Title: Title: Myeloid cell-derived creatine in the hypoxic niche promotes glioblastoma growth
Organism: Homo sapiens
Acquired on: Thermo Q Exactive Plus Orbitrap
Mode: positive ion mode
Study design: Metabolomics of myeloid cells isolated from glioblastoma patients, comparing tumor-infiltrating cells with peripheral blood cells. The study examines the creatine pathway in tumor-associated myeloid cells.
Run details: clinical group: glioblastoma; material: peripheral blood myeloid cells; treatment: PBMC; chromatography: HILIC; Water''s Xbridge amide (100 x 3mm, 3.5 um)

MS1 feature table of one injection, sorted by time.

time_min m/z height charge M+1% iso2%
9.78 114.8926 5.7e5 - - -
9.78 374.8084 5.7e5 - - -
9.78 626.8238 5.0e5 - - -
9.78 336.8895 5.0e5 - - -
9.78 120.0655 4.8e5 - - -
9.78 210.8726 4.5e5 - - -
9.78 532.8061 4.5e5 - - -
9.78 122.9245 4.5e5 - - -
9.81 116.0705 1.6e6 - - -
9.81 121.0162 5.7e5 - - -
9.84 79.9897 4.0e7 - - -
9.84 83.0603 9.8e6 - - -
9.84 276.8314 4.8e5 - - -
9.91 105.0423 2.0e6 - - -
9.94 146.1651 5.8e6 1 7 -
9.94 160.9012 3.9e6 - - -
9.94 78.9556 1.4e6 - - -
9.94 122.9454 8.3e5 - - -
9.94 220.9412 6.3e5 - - -
9.94 162.8993 5.5e5 - - -
9.97 120.9662 9.8e6 - - -
9.97 144.9274 5.3e6 - - -
9.97 300.9461 2.0e6 - - -
9.97 90.0549 1.7e6 - - -
9.97 161.9926 1.0e6 - - -
9.97 122.9643 6.8e5 - - -
10.00 202.9691 1.5e7 1 3 7
10.00 284.9721 1.3e7 1 6 5
10.00 83.0603 1.0e7 - - -
10.00 81.0447 3.5e6 - - -
10.00 308.9332 1.8e6 - - -
10.00 114.0662 1.6e6 - - -
10.00 242.9617 1.5e6 - - -
10.00 95.0603 9.1e5 - - -
10.00 390.9362 6.6e5 - - -
10.00 286.9516 6.2e5 - - -
10.03 366.9751 5.2e6 1 8 -
10.03 448.9781 2.4e6 - - -
10.03 62.9819 1.8e6 - - -
10.03 210.9564 1.5e6 - - -
10.03 530.9814 1.3e6 1 26 -
10.03 612.9826 8.5e5 - - -
10.03 222.0048 6.0e5 - - -
10.06 120.0032 7.0e5 - - -
10.06 284.0093 6.0e5 - - -
10.09 64.0159 1.0e8 - - -
10.09 80.9478 8.9e5 - - -
10.09 694.9850 4.7e5 - - -
10.13 104.9922 1.3e8 - - -
10.13 116.0706 1.5e6 - - -
10.13 187.0084 6.0e5 - - -
10.13 134.0188 5.6e5 - - -
10.16 64.0160 1.1e8 - - -
10.16 229.0251 1.9e6 - - -
10.16 269.0132 1.5e6 - - -
10.16 105.0458 7.0e5 - - -
10.16 146.0126 6.1e5 - - -
10.16 84.0637 5.3e5 - - -
10.16 673.9524 4.5e5 - - -
10.19 162.9508 1.2e6 - - -
10.19 344.9844 5.2e5 - - -
10.19 121.9743 4.6e5 - - -
10.19 662.4737 4.4e5 - - -
10.21 123.0552 6.3e5 - - -
10.21 105.0465 5.4e5 - - -
10.24 244.9540 2.5e6 - - -
10.24 582.9943 5.9e5 - - -
10.24 328.9539 5.5e5 - - -
10.27 64.0159 1.3e8 - - -
10.27 206.0399 1.5e6 - - -
10.27 326.9569 1.4e6 - - -
10.27 90.9766 7.7e5 - - -
10.27 105.0386 7.4e5 - - -
10.27 147.0159 4.6e5 - - -
10.30 104.9923 1.7e8 - - -
10.30 187.0452 2.9e6 - - -
10.30 146.0128 7.6e5 - - -
10.30 568.9779 6.1e5 - - -
10.30 755.9544 5.0e5 - - -
10.33 165.0133 4.7e6 - - -
10.33 490.9629 7.5e5 - - -
10.33 104.9873 7.1e5 - - -
10.33 352.9806 5.3e5 - - -
10.36 268.9868 2.6e6 - - -
10.36 310.0252 8.4e5 - - -
10.36 188.9746 4.5e5 - - -
10.39 186.9882 3.6e6 - - -
10.39 254.9828 3.5e6 - - -
10.39 172.9797 1.7e6 - - -
10.39 500.9918 8.1e5 - - -
10.39 458.9448 5.0e5 - - -
10.41 186.9952 3.7e8 1 4 1
10.41 146.0188 9.2e7 1 5 -
10.41 226.9878 2.0e7 1 6 -
10.41 572.9655 7.4e5 - - -
10.41 135.0028 6.9e5 - - -
10.41 267.2159 6.7e5 - - -
10.44 269.0130 1.9e6 - - -
10.44 336.9855 1.5e6 - - -
10.44 186.9808 7.4e5 - - -
10.44 75.4438 4.9e5 - - -
10.44 187.0122 4.6e5 - - -
10.47 625.9846 5.3e5 - - -
10.50 105.9956 4.0e6 - - -
10.50 375.9656 1.3e6 1 34 -
10.50 392.0277 1.1e6 - - -
10.50 584.9837 5.6e5 - - -
10.53 64.0159 1.5e8 1 2 -
10.53 268.9834 2.9e6 - - -
10.53 540.9480 1.2e6 - - -
10.53 67.2485 1.0e6 - - -
10.53 580.4715 9.3e5 - - -
10.53 600.9689 8.0e5 - - -
10.53 539.4706 7.9e5 - - -
10.56 186.9953 3.8e8 - - -
10.56 352.0046 1.6e7 - - -
10.56 456.9656 5.7e6 1 13 -
10.56 271.0025 4.8e6 - - -
10.56 866.9789 3.8e6 - - -
10.56 598.9893 2.9e6 - - -
10.56 703.9766 1.4e6 - - -
10.56 408.9596 1.1e6 - - -
10.56 418.9889 1.1e6 - - -
10.56 763.0192 9.0e5 - - -
10.56 393.2858 7.0e5 - - -
10.56 84.5564 5.0e5 - - -
10.59 374.9624 1.5e7 - - -
10.59 268.9928 6.0e6 - - -
10.59 844.0206 2.2e6 - - -
10.59 187.0638 4.5e5 - - -
10.61 270.9776 7.6e6 1 8 -
10.61 269.0135 2.4e6 - - -
10.61 104.9960 1.2e6 - - -
10.61 351.0238 1.1e6 - - -
10.61 802.5170 9.1e5 - - -
10.61 609.9926 8.2e5 - - -
10.61 105.0460 8.1e5 - - -
10.61 169.9799 8.0e5 - - -
10.61 246.9511 7.5e5 - - -
10.61 82.0263 7.2e5 - - -
10.61 744.4762 6.5e5 - - -
10.61 514.9675 5.9e5 - - -
10.61 796.9567 5.8e5 - - -
10.61 186.9655 5.6e5 - - -
10.61 268.9472 4.5e5 - - -
10.64 434.9837 3.6e6 - - -
10.64 187.0045 2.2e6 - - -
10.64 293.9627 1.7e6 - - -
10.64 485.9866 1.6e6 2 35 -
10.64 786.9543 9.2e5 - - -
10.64 867.9811 8.5e5 - - -
10.64 673.9515 6.1e5 - - -
10.64 662.4734 4.5e5 - - -
10.67 186.9865 3.1e6 - - -
10.67 350.9787 1.3e6 - - -
10.67 825.9775 1.1e6 - - -
10.67 106.0393 9.3e5 - - -
10.67 390.9937 8.6e5 - - -
10.67 65.0129 6.7e5 - - -
10.67 374.0364 6.6e5 - - -
10.71 104.9886 1.4e6 - - -
10.71 704.9524 1.1e6 - - -
10.71 330.0730 9.0e5 - - -
10.71 599.9929 6.4e5 - - -
10.71 808.9358 6.1e5 - - -
10.74 228.0218 2.3e7 - - -
10.74 214.0061 1.5e6 - - -
10.74 296.0090 1.4e6 - - -
10.74 497.9674 1.4e6 - - -
10.74 192.0243 1.4e6 - - -
10.74 378.0124 1.3e6 - - -
10.74 680.9905 1.2e6 - - -
10.74 527.9771 9.4e5 - - -
10.74 269.0177 8.4e5 - - -
10.74 352.0540 6.8e5 - - -
10.74 755.9547 5.8e5 - - -
10.74 842.9752 5.4e5 - - -
10.76 268.9984 3.6e8 1 6 -
10.76 351.0012 1.8e8 - - -
10.76 292.9595 2.4e7 - - -
10.76 516.9868 8.2e6 1 13 5
10.76 702.9735 7.9e6 - - -
10.76 649.9918 3.9e6 1 18 -
10.76 568.4912 2.3e6 - - -
10.76 661.9723 1.6e6 - - -
10.76 66.3336 1.6e6 - - -
10.76 650.4931 1.4e6 2 49 -
10.76 743.9752 1.4e6 - - -
10.76 75.4450 8.8e5 - - -
10.76 785.4767 8.7e5 - - -
10.76 472.9967 8.2e5 - - -
10.76 144.9848 7.9e5 - - -
10.76 703.4750 6.6e5 - - -
10.76 294.9634 6.2e5 - - -
10.76 632.9516 5.4e5 - - -
10.76 148.0230 5.4e5 - - -
10.76 714.9535 5.1e5 - - -
10.76 435.9870 4.5e5 - - -
10.79 433.0043 1.1e8 1 11 3
10.79 515.0076 7.0e7 1 13 3
10.79 597.0104 4.4e7 1 15 5
10.79 679.0121 2.6e7 1 21 -
10.79 761.0147 1.8e7 1 22 -
10.79 538.9690 1.1e7 1 12 3
10.79 620.9708 9.0e6 1 14 -
10.79 784.9762 6.5e6 - - -
10.79 690.9927 3.2e6 - - -
10.79 638.0110 2.4e6 - - -
10.79 720.0140 2.1e6 - - -
10.79 884.0173 1.0e6 - - -
10.79 66.3326 8.2e5 - - -
10.79 845.0210 7.7e5 - - -
10.79 568.9930 6.8e5 - - -
10.79 84.5561 5.7e5 - - -
10.79 87.7490 5.4e5 - - -
10.79 884.5202 4.7e5 - - -
10.79 726.9337 4.5e5 - - -
10.82 64.0159 1.6e8 1 2 -
10.82 843.0173 1.1e7 - - -
10.82 83.0603 6.9e6 - - -
10.82 608.9909 4.6e6 - - -
10.82 527.4899 2.5e6 - - -
10.82 579.9699 2.1e6 - - -
10.82 609.4918 1.5e6 - - -
10.82 105.0386 8.3e5 - - -
10.84 105.0423 1.2e8 1 4 -
10.84 64.0176 1.7e6 - - -
10.84 813.9969 1.5e6 2 66 -
10.84 854.9978 1.3e6 - - -
10.84 761.5154 6.3e5 - - -
10.84 664.9969 4.7e5 - - -
10.87 64.0160 1.5e8 1 3 -
10.87 526.9882 8.2e6 - - -
10.87 567.9893 7.3e6 - - -
10.87 353.0056 3.3e6 - - -
10.87 186.9883 2.7e6 - - -
10.87 731.9949 2.4e6 - - -
10.87 772.9955 2.0e6 - - -
10.87 802.0158 1.8e6 - - -
10.87 785.9788 1.7e6 - - -
10.87 104.9887 1.3e6 - - -
10.87 681.0167 1.2e6 - - -
10.87 106.9965 1.1e6 - - -
10.87 720.5150 1.1e6 - - -
10.87 732.4955 1.0e6 - - -
10.87 679.5131 8.6e5 - - -
10.87 272.0062 4.5e5 - - -
10.90 104.9923 1.6e8 - - -
10.90 187.0040 2.7e6 - - -
10.90 691.4943 1.6e6 - - -
10.90 186.9839 1.4e6 - - -
10.90 843.5183 9.4e5 - - -
10.90 568.9772 6.5e5 - - -
10.90 286.9704 5.7e5 - - -
10.93 106.9715 2.8e6 - - -
10.93 518.9660 1.3e6 - - -
10.93 622.9501 1.2e6 - - -
10.93 188.9745 5.9e5 - - -
10.93 134.0189 4.5e5 - - -
10.97 128.9534 3.3e7 - - -
10.97 62.9819 3.0e6 - - -
10.97 250.9491 2.8e6 - - -
10.97 294.9387 2.0e6 - - -
10.97 272.9570 1.4e6 - - -
10.97 376.9418 1.4e6 - - -
10.97 104.0083 8.4e5 - - -
10.97 436.9630 6.7e5 - - -
10.97 242.9618 6.4e5 - - -
10.97 332.9520 6.3e5 - - -
10.97 308.9333 5.6e5 - - -
11.00 83.0603 9.1e6 - - -
11.00 210.9565 2.4e6 1 3 -
11.00 147.9980 1.8e6 - - -
11.00 296.9181 6.7e5 - - -
11.00 398.9750 4.6e5 - - -
11.00 316.9207 4.5e5 - - -
11.03 64.0160 4.1e7 - - -
11.03 146.1651 6.8e6 1 7 -
11.03 144.9274 1.6e6 - - -
11.03 168.9459 1.2e6 - - -
11.03 274.9363 5.1e5 - - -
11.07 62.9820 2.2e6 - - -
11.07 129.1386 6.3e5 - - -
11.07 234.9177 5.5e5 - - -
11.07 158.1651 4.7e5 - - -
11.10 83.0603 9.9e6 - - -
11.13 136.0618 6.1e5 - - -
11.20 81.0447 2.8e6 - - -
11.23 64.0160 2.5e7 - - -
11.23 95.0604 7.0e5 - - -
11.26 79.9897 1.8e6 - - -
11.29 83.0604 8.5e6 - - -
11.36 106.9715 4.9e5 - - -
11.39 64.0160 9.7e6 - - -
11.43 95.0603 7.4e5 - - -
11.46 83.0603 8.3e6 - - -
11.46 114.0662 1.2e6 - - -
11.46 116.0706 1.1e6 - - -
11.46 118.0862 7.2e5 - - -
11.53 376.9932 9.1e5 - - -
11.53 257.2336 6.8e5 - - -
11.59 95.0604 6.3e5 - - -
11.66 355.0113 3.4e6 1 11 55
11.66 359.0068 1.2e6 1 11 -
11.69 118.0862 7.0e5 - - -
11.69 378.9900 4.9e5 - - -
11.73 245.2336 5.2e6 1 13 -
11.76 64.0160 5.8e6 - - -
11.82 81.0447 2.5e6 - - -
11.82 346.0202 6.4e5 1 8 -
11.86 83.0603 7.4e6 - - -
11.86 118.0862 7.0e5 - - -
12.02 118.0862 7.1e5 - - -
12.02 142.9481 5.1e5 - - -
12.09 123.0552 7.7e5 - - -
12.15 81.0448 1.7e6 - - -
12.19 526.9988 7.1e6 1 12 4
12.19 624.9745 1.6e6 1 13 5
12.19 160.0604 1.3e6 1 6 -
12.19 293.0843 6.3e5 - - -
12.19 744.9334 5.3e5 - - -
12.22 116.0706 1.2e6 - - -
12.22 548.9810 7.2e5 - - -
12.22 293.0809 5.8e5 - - -
12.38 413.0443 2.2e6 1 18 10
12.38 105.0423 1.7e6 - - -
12.38 511.0212 8.2e5 1 31 18
12.42 315.0674 5.7e6 1 19 13
12.45 293.0979 8.2e7 1 11 2
12.45 429.0217 1.9e7 1 11 2
12.45 132.1019 2.3e6 - - -
12.45 451.0035 1.3e6 1 12 -
12.45 116.0706 1.2e6 - - -
12.45 857.0347 6.4e5 1 25 -
12.45 395.0584 5.0e5 - - -
12.45 466.9776 5.0e5 - - -
12.45 645.1036 4.4e5 1 26 -
12.48 331.0447 3.1e7 1 10 2
12.48 391.0659 2.2e7 1 12 2
12.48 372.0713 1.3e7 1 14 2
12.48 315.0798 1.0e7 1 9 1
12.48 661.0819 3.0e6 1 28 6
12.48 759.0575 1.2e6 1 26 -
12.48 353.0266 1.2e6 1 15 -
12.48 390.0819 9.5e5 - - -
12.48 351.1510 9.5e5 1 11 -
12.48 335.0378 5.4e5 1 15 -
12.48 369.0002 4.7e5 - - -
12.58 64.0160 2.2e6 - - -
12.58 428.0366 8.0e5 - - -
12.58 123.0553 7.0e5 - - -
12.61 81.0447 2.3e6 - - -
12.61 105.0424 2.0e6 - - -
12.65 79.9897 1.2e6 - - -
12.65 90.0550 1.1e6 - - -
12.65 116.0706 1.1e6 - - -
12.68 81.0448 2.2e6 - - -
12.68 129.1022 8.9e5 1 5 -
12.71 83.0604 7.1e6 1 5 -
12.75 132.1019 1.9e6 - - -
12.78 83.0604 7.2e6 1 5 -
12.85 95.0604 5.8e5 - - -
12.88 114.0662 1.2e6 - - -
12.88 116.0706 1.2e6 - - -
12.98 79.9897 1.3e6 - - -
13.05 81.0447 2.4e6 - - -
13.05 116.0706 1.1e6 - - -
13.19 83.0604 6.8e6 - - -
13.19 81.0447 2.4e6 - - -
13.22 90.0550 1.3e6 - - -
13.22 116.0706 1.1e6 - - -
13.22 158.9220 4.7e5 - - -
13.25 123.0553 7.1e5 - - -
13.42 64.0160 1.8e6 - - -
13.45 79.9898 1.4e6 - - -
13.52 95.0604 5.4e5 - - -
13.66 81.0448 2.3e6 - - -
13.66 64.0160 1.5e6 - - -
13.69 142.0264 3.5e6 1 2 1
13.69 123.0553 6.5e5 - - -
13.72 83.0604 7.0e6 1 5 -
13.72 90.0550 1.2e6 - - -
13.72 114.0662 1.1e6 - - -
13.86 105.0423 1.3e6 - - -
13.86 508.0031 7.8e5 1 12 4
13.99 81.0448 2.1e6 - - -
13.99 90.0550 1.2e6 - - -
14.03 83.0604 6.7e6 - - -
14.03 79.9897 1.5e6 - - -
14.03 114.0662 1.1e6 - - -
14.03 116.0706 1.1e6 - - -
14.03 123.0553 6.4e5 - - -
14.06 64.0160 1.3e6 - - -
14.19 132.1019 2.1e6 - - -
14.19 64.0160 1.2e6 - - -
14.23 81.0447 2.2e6 - - -
14.26 83.0603 6.5e6 - - -
14.29 123.0552 7.9e5 - - -
14.53 123.0553 6.7e5 - - -
14.63 116.0706 1.1e6 - - -
